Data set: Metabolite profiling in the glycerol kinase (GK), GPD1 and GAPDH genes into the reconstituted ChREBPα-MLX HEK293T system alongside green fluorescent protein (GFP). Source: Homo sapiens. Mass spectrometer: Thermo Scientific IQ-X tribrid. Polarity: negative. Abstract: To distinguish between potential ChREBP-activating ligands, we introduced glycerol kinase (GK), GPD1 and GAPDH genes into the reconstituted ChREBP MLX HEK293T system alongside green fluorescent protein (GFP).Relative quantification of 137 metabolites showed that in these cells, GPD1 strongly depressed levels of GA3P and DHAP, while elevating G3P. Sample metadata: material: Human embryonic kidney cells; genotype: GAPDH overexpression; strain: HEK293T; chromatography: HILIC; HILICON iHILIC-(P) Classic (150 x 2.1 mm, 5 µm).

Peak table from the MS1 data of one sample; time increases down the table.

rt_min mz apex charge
16.20 126.031 5.1e4 -
16.23 112.985 1.2e5 -
16.23 102.019 4.4e4 -
16.26 120.972 3.1e4 -
16.26 145.062 1.2e4 -
16.28 97.029 1.2e4 -
16.34 132.868 1.9e4 -
16.34 85.004 1.8e4 -
16.39 181.071 1.2e4 -
16.42 96.977 4.1e4 -
16.45 118.051 9.9e4 -
16.45 111.020 3.5e4 -
16.45 212.075 2.6e4 -
16.45 77.969 1.3e4 -
16.47 134.047 1.1e5 -
16.47 90.028 6.8e4 -
16.47 126.031 5.1e4 -
16.50 101.024 6.7e4 -
16.53 258.171 1.3e4 -
16.55 265.148 8.0e4 1
16.55 178.840 1.7e4 -
16.64 142.051 2.9e4 -
16.64 86.025 2.1e4 -
16.66 98.967 5.9e4 -
16.69 143.035 1.5e4 -
16.72 306.171 1.6e4 -
16.74 179.056 9.3e4 -
16.80 125.024 1.4e4 -
16.85 126.031 5.2e4 -
16.88 134.047 1.1e5 -
16.88 114.902 2.2e4 -
16.88 97.041 1.7e4 -
16.91 89.027 4.9e4 -
16.91 157.123 1.6e4 -
16.96 114.020 1.8e4 -
16.99 90.028 6.5e4 -
17.02 101.024 6.7e4 -
17.04 116.035 2.6e4 -
17.04 129.056 2.2e4 -
17.04 154.960 1.3e4 -
17.07 96.977 4.2e4 -
17.13 126.031 4.6e4 -
17.13 118.957 3.5e4 -
17.15 116.928 5.8e4 -
17.18 134.047 1.1e5 -
17.23 98.967 5.7e4 -
17.23 122.025 2.6e4 -
17.23 170.997 2.3e4 -
17.23 172.970 2.1e4 -
17.23 73.029 1.7e4 -
17.26 126.031 5.0e4 -
17.26 180.840 2.9e4 -
17.29 128.035 1.5e5 -
17.29 118.957 3.0e4 -
17.29 288.085 1.3e4 -
17.32 134.047 1.1e5 -
17.32 75.009 3.1e4 -
17.34 112.985 1.2e5 -
17.34 176.843 4.7e4 -
17.34 93.034 2.9e4 -
17.37 90.028 6.5e4 -
17.40 85.029 2.1e4 -
17.40 113.036 1.7e4 -
17.40 197.097 1.3e4 -
17.42 121.041 7.6e4 -
17.42 102.019 4.7e4 -
17.45 98.967 6.1e4 -
17.45 91.040 2.2e4 -
17.48 96.970 1.9e5 -
17.48 96.977 4.4e4 -
17.48 161.045 3.2e4 -
17.48 115.004 1.8e4 -
17.51 99.020 1.6e4 -
17.51 88.004 1.4e4 -
17.53 239.140 3.8e4 -
17.53 127.051 2.5e4 -
17.53 208.934 1.8e4 -
17.53 71.014 1.6e4 -
17.53 293.175 1.6e4 -
17.53 112.999 1.3e4 -
17.56 87.009 6.2e4 -
17.56 112.040 2.6e4 -
17.56 115.040 2.4e4 -
17.56 109.041 1.8e4 -
17.59 89.027 4.9e4 -
17.59 94.983 3.1e4 -
17.59 123.045 2.3e4 -
17.64 124.040 3.2e4 -
17.67 95.980 7.2e4 -
17.67 126.031 5.1e4 -
17.67 100.040 2.6e4 -
17.70 94.030 1.9e4 -
17.70 134.894 1.9e4 -
17.72 101.024 7.2e4 1
17.72 90.028 6.9e4 -
17.72 130.087 6.4e4 -
17.72 194.906 6.3e4 -
17.72 166.054 5.6e4 -
17.72 140.996 3.7e4 -
17.72 232.924 1.3e4 -
17.78 80.965 7.2e4 -
17.78 101.061 2.1e4 -
17.81 121.041 7.0e4 -
17.81 131.035 1.5e4 -
17.81 123.056 1.3e4 -
17.83 130.051 2.3e4 -
17.83 283.264 1.7e4 -
17.83 91.028 1.5e4 -
17.86 101.024 7.2e4 -
17.86 127.015 3.5e4 -
17.86 327.181 1.4e4 -
17.86 162.982 1.3e4 -
17.89 237.124 7.2e4 -
17.89 169.098 5.5e4 -
17.89 255.233 3.8e4 -
17.89 90.971 2.5e4 -
17.91 118.051 1.0e5 -
17.91 157.062 3.3e4 -
17.91 113.024 1.8e4 -
17.91 309.170 1.8e4 -
17.91 135.030 1.3e4 -
17.94 74.025 1.3e5 -
17.94 102.056 4.5e4 -
17.94 308.186 1.7e4 1
17.94 170.082 1.3e4 -
17.99 147.030 2.5e4 -
